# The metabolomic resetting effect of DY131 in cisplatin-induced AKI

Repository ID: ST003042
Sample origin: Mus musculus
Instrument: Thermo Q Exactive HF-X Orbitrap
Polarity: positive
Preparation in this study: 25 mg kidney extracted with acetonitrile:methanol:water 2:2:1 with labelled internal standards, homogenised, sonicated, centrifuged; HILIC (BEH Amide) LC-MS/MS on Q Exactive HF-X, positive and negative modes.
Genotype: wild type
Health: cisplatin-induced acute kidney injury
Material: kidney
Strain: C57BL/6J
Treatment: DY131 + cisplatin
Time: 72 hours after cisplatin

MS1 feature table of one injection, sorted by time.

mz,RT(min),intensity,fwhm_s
290.1,9.55,8.5e3,19
303.1,9.55,7.3e3,20
195.1,9.57,2.5e4,46
259.1,9.57,1.1e4,30
287.1,9.57,6.5e3,10
244.2,9.59,1.4e4,8
175.1,9.60,1.4e5,7
399.1,9.60,1.2e4,31
153.1,9.62,7.2e4,12
310.2,9.62,6.9e4,14
74.1,9.62,4.3e4,22
203.0,9.62,8.1e3,24
210.2,9.63,1.9e4,7
217.1,9.63,1.9e4,15
412.2,9.63,1.3e4,11
610.2,9.63,1.0e4,22
433.3,9.63,8.4e3,10
325.2,9.65,3.0e4,21
292.2,9.65,1.4e4,12
426.0,9.65,9.7e3,17
264.2,9.65,7.1e3,13
256.3,9.67,3.8e4,10
279.1,9.67,1.2e4,6
432.2,9.67,8.7e3,36
330.1,9.67,8.5e3,8
225.2,9.68,7.7e4,6
322.2,9.68,1.9e4,63
216.1,9.68,6.7e3,34
298.9,9.68,6.2e3,14
338.1,9.70,8.5e3,13
307.2,9.72,7.6e3,12
95.1,9.73,8.5e4,127
179.1,9.73,2.2e4,13
72.1,9.73,1.0e4,47
106.1,9.75,8.0e4,29
256.3,9.75,4.1e4,11
211.1,9.75,2.0e4,15
292.2,9.76,1.6e4,13
457.1,9.76,8.0e3,27
433.3,9.76,7.4e3,8
209.1,9.80,8.5e4,4
261.1,9.80,1.3e4,45
264.2,9.80,8.6e3,16
298.2,9.80,6.9e3,14
225.2,9.81,8.0e4,7
237.2,9.81,7.8e4,22
192.1,9.81,9.4e3,39
610.2,9.81,6.7e3,7
308.2,9.83,2.7e4,28
244.2,9.83,1.7e4,11
279.2,9.84,1.3e4,18
430.2,9.86,2.5e4,27
217.1,9.86,1.8e4,8
501.2,9.86,8.7e3,13
287.1,9.86,8.1e3,11
310.2,9.88,6.8e4,4
351.2,9.88,2.8e4,37
238.1,9.88,2.5e4,6
344.2,9.88,2.4e4,69
243.1,9.88,2.3e4,21
360.1,9.88,1.2e4,39
230.2,9.89,1.1e4,77
307.2,9.89,7.1e3,8
248.1,9.89,7.1e3,8
328.2,9.91,6.6e4,92
74.1,9.91,4.3e4,26
242.2,9.91,2.5e4,61
189.0,9.91,2.0e4,71
294.2,9.91,1.4e4,14
338.1,9.91,9.9e3,4
297.1,9.91,9.0e3,16
297.1,9.91,6.3e3,15
181.0,9.92,4.0e5,9
288.3,9.92,2.7e5,74
281.0,9.92,4.6e4,34
80.0,9.92,3.1e4,30
151.1,9.92,2.8e4,31
202.1,9.92,2.3e4,69
121.1,9.92,1.7e4,77
250.2,9.92,1.6e4,16
311.2,9.92,1.6e4,42
235.2,9.92,1.2e4,21
251.2,9.92,1.1e4,35
274.1,9.92,5.8e3,6
194.2,9.94,2.0e5,90
212.2,9.94,7.9e4,31
238.2,9.94,3.8e4,5
198.0,9.94,3.5e4,74
187.1,9.94,3.1e4,4
103.1,9.94,1.9e4,38
270.2,9.94,1.2e4,12
196.1,9.94,9.6e3,48
153.1,9.96,7.3e4,13
235.9,9.96,3.8e4,25
179.1,9.96,2.2e4,16
201.1,9.96,7.1e3,60
263.1,9.96,6.9e3,11
237.2,9.97,1.0e5,6
253.2,9.97,1.7e4,51
220.1,9.97,8.9e3,14
276.2,9.97,7.5e3,17
538.2,9.97,6.2e3,13
256.3,10.00,1.3e5,7
211.2,10.00,2.1e4,19
233.2,10.00,1.4e4,12
219.2,10.00,9.7e3,15
433.2,10.00,6.9e3,17
238.2,10.02,3.3e4,15
220.9,10.02,2.6e4,55
183.1,10.02,2.4e4,51
420.3,10.02,9.0e3,22
75.1,10.02,7.2e3,22
233.9,10.04,3.8e4,29
155.1,10.04,3.0e4,7
325.2,10.04,2.3e4,22
457.1,10.04,7.4e3,11
83.1,10.05,3.0e5,208
97.1,10.05,2.0e5,112
106.1,10.05,6.3e4,12
177.1,10.05,6.2e4,18
663.5,10.05,1.5e4,7
330.1,10.05,1.0e4,35
402.1,10.05,8.2e3,37
82.1,10.05,7.8e3,11
256.3,10.09,2.7e5,5
191.2,10.09,4.9e4,22
323.2,10.09,1.2e4,9
297.2,10.09,6.4e3,9
262.2,10.10,7.9e3,18
187.1,10.12,3.6e4,18
315.1,10.12,1.4e4,53
303.1,10.12,7.5e3,14
183.1,10.14,2.3e4,4
457.2,10.14,6.7e3,26
120.1,10.15,1.7e5,47
181.0,10.15,1.4e5,10
359.1,10.15,6.1e4,76
252.2,10.15,5.1e4,73
288.1,10.15,3.2e4,61
235.2,10.15,1.3e4,12
105.1,10.15,1.2e4,31
225.2,10.17,6.0e4,5
157.1,10.17,2.2e4,12
223.1,10.17,8.3e3,10
155.1,10.18,2.9e4,14
386.1,10.18,2.6e4,56
243.1,10.18,1.6e4,13
278.1,10.18,1.6e4,30
302.1,10.18,1.1e4,72
264.2,10.18,6.6e3,12
366.9,10.18,6.5e3,9
75.1,10.18,6.0e3,7
611.2,10.20,6.1e3,6
248.1,10.20,5.4e3,7
203.0,10.20,4.8e3,9
298.2,10.20,3.4e3,7
433.3,10.22,5.9e3,6
104.1,10.23,1.3e5,7
80.0,10.23,2.8e4,16
211.2,10.23,1.6e4,21
329.2,10.23,7.1e3,10
179.1,10.25,1.4e4,28
253.2,10.25,1.0e4,22
323.2,10.25,8.1e3,12
300.3,10.25,6.2e3,6
106.1,10.27,4.4e4,29
197.2,10.27,1.6e4,28
324.1,10.27,1.0e4,68
251.2,10.27,7.2e3,45
82.1,10.27,7.0e3,4
260.2,10.27,6.8e3,5
274.1,10.27,4.7e3,8
108.1,10.28,2.4e4,4
279.2,10.28,8.1e3,31
686.2,10.28,4.5e3,10
200.1,10.30,2.1e4,9
155.1,10.33,2.1e4,4
346.1,10.33,8.7e3,8
235.2,10.33,7.6e3,43
261.1,10.33,5.8e3,8
304.1,10.37,6.0e3,30
242.2,10.38,1.1e4,14
140.1,10.40,5.8e4,22
346.9,10.40,8.1e3,48
329.2,10.40,7.0e3,21
104.1,10.42,1.8e5,12
265.1,10.42,2.7e4,47
183.1,10.42,2.1e4,9
80.0,10.43,2.9e4,14
97.1,10.47,9.9e4,34
200.1,10.47,1.6e4,10
234.2,10.47,5.6e3,19
161.1,10.50,1.1e4,32
196.2,10.50,1.1e4,50
363.0,10.50,5.3e3,5
212.2,10.52,4.1e4,7
903.8,10.52,6.4e3,7
214.1,10.54,5.8e3,32
208.2,10.55,1.7e5,12
81.0,10.55,7.3e3,49
